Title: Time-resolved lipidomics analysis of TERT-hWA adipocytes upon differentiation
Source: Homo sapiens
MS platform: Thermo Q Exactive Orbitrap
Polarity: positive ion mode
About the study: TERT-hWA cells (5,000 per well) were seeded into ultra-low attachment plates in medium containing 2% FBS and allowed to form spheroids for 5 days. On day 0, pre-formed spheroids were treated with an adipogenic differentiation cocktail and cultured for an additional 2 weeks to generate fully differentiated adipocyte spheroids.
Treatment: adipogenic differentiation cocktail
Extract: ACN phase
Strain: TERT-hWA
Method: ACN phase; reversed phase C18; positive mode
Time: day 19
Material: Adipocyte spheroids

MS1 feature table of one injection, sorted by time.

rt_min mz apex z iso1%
20.49 448.351 5.0e4 - -
20.49 307.189 4.7e4 - -
20.49 604.791 4.2e4 - -
20.53 896.799 1.1e5 - -
20.53 329.230 6.4e4 - -
20.53 316.175 5.6e4 - -
20.53 693.838 4.9e4 - -
20.58 289.178 4.8e4 - -
20.62 900.803 1.8e5 1 70
20.62 876.800 1.5e5 1 55
20.62 439.873 5.1e4 - -
20.62 377.269 4.0e4 - -
20.67 264.929 8.4e4 - -
20.67 954.757 4.7e4 - -
20.71 341.094 4.4e4 - -
20.71 463.132 4.4e4 - -
20.71 252.051 4.2e4 - -
20.76 895.718 1.1e5 - -
20.76 562.520 5.1e4 - -
20.76 538.165 4.9e4 - -
20.80 635.880 5.7e4 - -
20.80 295.190 4.5e4 - -
20.80 268.199 4.0e4 - -
20.85 735.540 7.7e4 - -
20.85 736.544 6.3e4 - -
20.85 319.285 4.8e4 - -
20.85 311.221 4.4e4 - -
20.89 320.244 4.4e4 - -
20.89 560.424 4.3e4 - -
20.94 300.254 5.2e4 - -
20.94 352.234 4.9e4 - -
20.94 328.248 4.9e4 - -
20.94 304.212 4.7e4 - -
20.98 626.846 1.2e5 - -
20.98 613.184 5.2e4 - -
20.98 845.801 4.9e4 - -
20.98 353.194 4.8e4 - -
20.98 341.267 4.5e4 - -
20.98 355.173 4.1e4 - -
20.98 364.931 3.9e4 - -
21.07 536.804 5.9e4 - -
21.07 470.813 5.6e4 - -
21.07 753.614 4.5e4 - -
21.07 456.230 4.0e4 - -
21.11 332.916 6.8e4 - -
21.11 803.544 5.2e4 - -
21.11 709.517 4.9e4 - -
21.11 300.114 4.7e4 - -
21.15 352.103 6.6e4 - -
21.15 672.778 4.5e4 - -
21.15 441.211 4.3e4 - -
21.15 268.199 4.1e4 - -
21.20 752.792 6.9e4 - -
21.20 701.409 4.5e4 - -
21.20 628.194 4.4e4 - -
21.20 431.238 4.3e4 - -
21.24 421.889 4.8e4 - -
21.29 462.147 7.7e4 - -
21.29 702.537 5.6e4 - -
21.29 420.260 4.9e4 - -
21.29 252.217 4.7e4 - -
21.29 367.210 4.0e4 - -
21.33 274.189 4.6e4 - -
21.38 538.165 5.4e4 - -
21.42 368.292 4.9e4 - -
21.42 606.788 4.6e4 - -
21.42 562.521 4.2e4 - -
21.51 923.748 8.9e4 - -
21.51 257.211 4.3e4 - -
21.55 810.753 7.4e4 - -
21.55 954.757 4.5e4 - -
21.55 276.145 4.2e4 - -
21.60 322.223 4.7e4 - -
21.64 897.732 1.3e5 1 69
21.64 431.918 1.1e5 - -
21.64 651.868 1.1e5 - -
21.64 693.837 5.8e4 - -
21.64 379.253 5.1e4 - -
21.69 308.941 5.7e4 - -
21.69 311.221 5.2e4 - -
21.69 672.526 4.5e4 - -
21.69 369.298 4.3e4 - -
21.73 464.294 5.0e4 - -
21.73 538.147 4.7e4 - -
21.73 327.382 4.6e4 - -
21.73 289.178 4.5e4 - -
21.77 363.930 1.1e5 - -
21.77 279.121 5.2e4 - -
21.77 635.880 5.0e4 - -
21.77 355.173 4.5e4 - -
21.77 631.810 4.0e4 - -
21.82 906.827 1.0e5 - -
21.82 295.190 5.5e4 - -
21.82 306.944 4.9e4 - -
21.82 326.254 4.6e4 - -
21.82 348.202 4.2e4 - -
21.86 871.716 1.3e5 1 74
21.86 288.225 5.0e4 - -
21.86 601.473 4.3e4 - -
21.91 613.184 4.9e4 - -
21.91 300.114 4.8e4 - -
21.91 489.877 4.5e4 - -
21.91 279.180 4.2e4 - -
21.91 604.791 3.9e4 - -
21.95 289.142 4.9e4 - -
21.95 761.825 4.4e4 - -
22.00 514.876 6.4e4 - -
22.00 304.212 4.9e4 - -
22.00 538.165 4.8e4 - -
22.00 297.279 4.3e4 - -
22.00 263.163 4.1e4 - -
22.00 286.165 4.0e4 - -
22.04 886.769 6.8e4 - -
22.04 291.157 4.8e4 - -
22.04 263.082 4.6e4 - -
22.08 400.298 4.5e4 - -
22.08 346.032 3.9e4 - -
22.13 381.341 5.2e4 - -
22.13 402.358 4.9e4 - -
22.13 258.207 4.8e4 - -
22.13 408.231 4.0e4 - -
22.13 368.425 3.8e4 - -
22.22 456.231 4.8e4 - -
22.22 380.228 4.4e4 - -
22.26 409.272 5.1e4 - -
22.31 316.212 5.5e4 - -
22.31 606.788 5.3e4 - -
22.31 267.232 4.6e4 - -
22.31 268.199 4.3e4 - -
22.31 281.211 3.8e4 - -
22.35 268.155 6.0e4 - -
22.35 833.243 4.6e4 - -
22.35 349.237 4.3e4 - -
22.35 371.102 4.3e4 - -
22.35 392.229 4.2e4 - -
22.39 441.211 4.4e4 - -
22.44 830.809 4.9e4 - -
22.44 672.778 4.3e4 - -
22.53 269.075 7.2e4 - -
22.53 300.254 4.6e4 - -
22.53 468.891 4.2e4 - -
22.57 616.817 9.8e4 - -
22.57 348.202 4.7e4 - -
22.57 283.973 4.3e4 - -
22.61 682.807 1.3e5 - -
22.61 641.839 9.4e4 - -
22.61 762.821 7.4e4 - -
22.61 787.842 6.2e4 - -
22.61 832.242 6.0e4 - -
22.61 697.851 5.0e4 - -
22.61 252.051 4.7e4 - -
22.61 954.757 4.4e4 - -
22.61 888.767 4.0e4 - -
22.66 357.204 5.4e4 - -
22.66 377.269 5.2e4 - -
22.66 628.194 4.7e4 - -
22.70 261.131 6.1e4 - -
22.70 563.822 4.9e4 - -
22.70 309.284 4.9e4 - -
22.70 905.837 4.9e4 - -
22.70 563.371 4.6e4 - -
22.70 426.219 4.4e4 - -
22.75 427.246 5.6e4 - -
22.75 750.560 5.4e4 - -
22.75 330.264 4.9e4 - -
22.75 276.145 4.4e4 - -
22.79 319.285 5.4e4 - -
22.79 409.272 5.2e4 - -
22.79 507.860 4.9e4 - -
22.79 448.351 4.9e4 - -
22.79 369.298 4.8e4 - -
22.79 257.211 4.6e4 - -
22.79 339.178 4.3e4 - -
22.79 688.522 4.0e4 - -
22.84 286.274 4.1e4 - -
22.88 904.834 7.9e4 - -
22.88 392.229 4.9e4 - -
22.88 878.818 4.7e4 - -
22.88 441.211 4.5e4 - -
22.88 362.227 4.1e4 - -
22.88 631.810 4.0e4 - -
22.92 909.790 7.9e4 1 64
22.92 289.178 6.7e4 - -
22.92 427.847 6.3e4 - -
22.92 344.186 4.5e4 - -
22.92 334.223 4.2e4 - -
22.97 693.837 4.9e4 - -
23.01 601.472 5.0e4 - -
23.06 432.919 5.5e4 - -
23.06 638.657 4.8e4 - -
23.06 635.880 4.4e4 - -
23.06 305.172 4.4e4 - -
23.10 845.801 5.2e4 - -
23.10 625.850 5.1e4 - -
23.14 289.141 5.1e4 - -
23.14 283.176 5.0e4 - -
23.14 262.051 4.9e4 - -
23.19 463.132 5.5e4 - -
23.19 321.241 5.3e4 - -
23.23 375.214 6.5e4 - -
